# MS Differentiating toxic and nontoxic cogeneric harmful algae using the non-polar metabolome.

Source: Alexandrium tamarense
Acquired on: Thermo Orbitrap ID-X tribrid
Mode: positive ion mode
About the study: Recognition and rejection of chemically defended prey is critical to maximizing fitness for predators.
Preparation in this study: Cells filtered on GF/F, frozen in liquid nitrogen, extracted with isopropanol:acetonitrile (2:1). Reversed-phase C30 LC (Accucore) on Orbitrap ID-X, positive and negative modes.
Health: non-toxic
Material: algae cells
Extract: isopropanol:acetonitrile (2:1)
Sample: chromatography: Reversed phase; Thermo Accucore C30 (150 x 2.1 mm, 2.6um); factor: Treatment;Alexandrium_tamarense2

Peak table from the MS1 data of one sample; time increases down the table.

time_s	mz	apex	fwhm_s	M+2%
269	679.562	7.2e5	5	-
269	562.483	6.9e5	6	-
269	1192.815	6.4e5	4	-
269	800.604	5.6e6	4	16
269	767.563	1.5e6	7	-
269	797.531	1.2e6	3	-
269	611.465	1.1e6	3	-
269	603.535	1.1e6	4	-
269	851.564	1.1e6	3	-
269	685.480	8.4e5	3	-
269	639.498	7.9e5	4	-
270	661.480	5.1e6	3	11
270	606.509	2.4e6	3	-
270	846.609	2.1e6	4	17
270	694.541	1.3e6	3	-
270	1197.924	1.0e6	3	43
270	896.640	9.8e5	6	-
270	897.643	9.1e5	4	-
270	684.556	8.0e5	3	-
270	832.608	7.1e5	9	-
270	566.478	6.2e5	4	-
270	1224.972	1.7e6	3	22
270	592.494	1.5e6	3	-
270	922.677	1.3e6	4	25
270	597.449	7.1e5	3	-
270	542.514	6.4e5	4	-
270	616.494	6.1e5	4	-
271	668.525	2.4e6	4	-
271	1273.956	8.3e5	2	-
271	1221.924	2.9e6	4	46
271	651.439	2.5e6	6	-
271	851.620	1.5e6	4	-
271	369.352	1.4e6	6	-
271	640.530	1.2e6	4	-
271	726.521	8.5e5	3	-
272	595.472	5.3e6	6	12
272	587.467	1.2e6	6	-
272	311.237	1.2e6	5	-
272	569.456	1.0e6	5	-
272	313.274	9.9e5	4	-
